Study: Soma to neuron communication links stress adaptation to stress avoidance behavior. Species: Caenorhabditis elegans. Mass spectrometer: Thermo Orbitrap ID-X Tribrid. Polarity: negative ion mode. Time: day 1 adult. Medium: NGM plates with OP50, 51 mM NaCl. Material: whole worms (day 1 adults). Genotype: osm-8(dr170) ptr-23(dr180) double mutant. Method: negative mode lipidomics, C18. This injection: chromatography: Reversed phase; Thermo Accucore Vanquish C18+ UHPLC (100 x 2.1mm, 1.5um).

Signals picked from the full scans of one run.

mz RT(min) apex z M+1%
353.342 11.49 3.7e5 1 24
804.554 11.49 2.6e5 1 53
881.610 11.49 1.5e5 - -
808.549 11.51 1.8e5 1 62
758.533 11.51 1.7e5 1 42
411.238 11.51 4.8e4 - -
289.998 11.51 4.7e4 - -
672.492 11.51 4.5e4 - -
824.544 11.54 1.3e5 1 55
790.539 11.56 1.3e5 1 44
808.512 11.56 6.5e4 - -
416.022 11.56 5.9e4 - -
331.212 11.56 4.8e4 - -
323.150 11.56 4.6e4 - -
802.559 11.59 1.2e5 1 39
1484.069 11.59 7.5e4 1 101
563.307 11.59 4.5e4 - -
281.176 11.59 4.5e4 - -
898.578 11.61 2.9e5 1 51
655.551 11.61 2.4e5 1 48
819.550 11.61 7.7e4 - -
587.307 11.61 4.5e4 - -
507.281 11.61 4.4e4 - -
775.532 11.64 7.7e4 - -
281.103 11.64 4.6e4 - -
270.215 11.64 4.4e4 - -
748.528 11.66 1.1e5 - -
788.589 11.66 7.8e4 - -
780.553 11.66 7.6e4 - -
436.379 11.66 6.3e4 - -
365.267 11.66 6.0e4 - -
290.133 11.66 4.9e4 - -
415.306 11.66 4.8e4 - -
509.260 11.66 4.7e4 - -
725.512 11.69 1.6e5 - -
339.181 11.69 7.4e4 - -
629.536 11.69 7.4e4 - -
826.558 11.69 5.5e4 - -
415.160 11.69 4.7e4 - -
551.271 11.69 4.6e4 - -
773.532 11.69 4.6e4 - -
660.542 11.72 2.3e5 - -
846.525 11.72 1.2e5 - -
782.533 11.72 8.7e4 - -
393.213 11.72 6.0e4 - -
371.134 11.72 5.0e4 - -
401.291 11.72 4.8e4 - -
643.551 11.74 1.8e5 1 50
687.496 11.74 1.7e5 - -
645.473 11.74 1.7e5 1 38
689.495 11.74 1.6e5 - -
936.594 11.74 1.3e5 1 52
341.197 11.74 1.3e5 - -
509.457 11.74 1.1e5 - -
521.260 11.74 7.4e4 - -
459.296 11.74 6.8e4 - -
457.317 11.74 5.9e4 - -
725.593 11.74 5.9e4 - -
858.525 11.74 5.8e4 - -
425.218 11.74 4.6e4 - -
507.244 11.74 4.4e4 - -
614.536 11.77 1.2e5 - -
413.254 11.77 7.9e4 - -
383.171 11.77 7.6e4 - -
768.554 11.79 3.6e5 1 44
875.564 11.79 5.8e4 - -
814.593 11.79 5.2e4 - -
657.531 11.82 2.1e5 1 36
730.538 11.82 9.2e4 1 54
531.317 11.82 7.7e4 - -
733.562 11.82 7.4e4 - -
471.332 11.82 5.0e4 - -
784.549 11.82 4.8e4 - -
260.158 11.84 5.5e4 - -
529.447 11.87 2.2e5 1 25
797.603 11.87 1.6e5 1 41
767.604 11.87 1.0e5 - -
894.625 11.87 1.0e5 - -
561.328 11.87 6.0e4 - -
471.296 11.87 5.6e4 - -
411.275 11.87 4.5e4 - -
800.544 11.89 4.2e5 1 52
758.533 11.89 6.2e4 - -
404.200 11.89 5.4e4 - -
948.593 11.89 5.3e4 - -
761.533 11.94 1.3e5 1 76
300.153 11.94 6.1e4 - -
709.505 11.94 5.8e4 1 64
301.093 11.94 5.5e4 - -
497.384 11.94 5.0e4 - -
671.489 11.97 4.1e5 1 50
416.237 11.97 5.2e4 - -
457.244 11.99 1.2e5 - -
796.510 11.99 1.0e5 - -
424.379 11.99 8.8e4 - -
780.553 11.99 4.9e4 - -
520.284 11.99 4.5e4 - -
808.549 12.02 2.5e5 1 46
950.609 12.02 1.4e5 1 55
314.010 12.02 6.3e4 - -
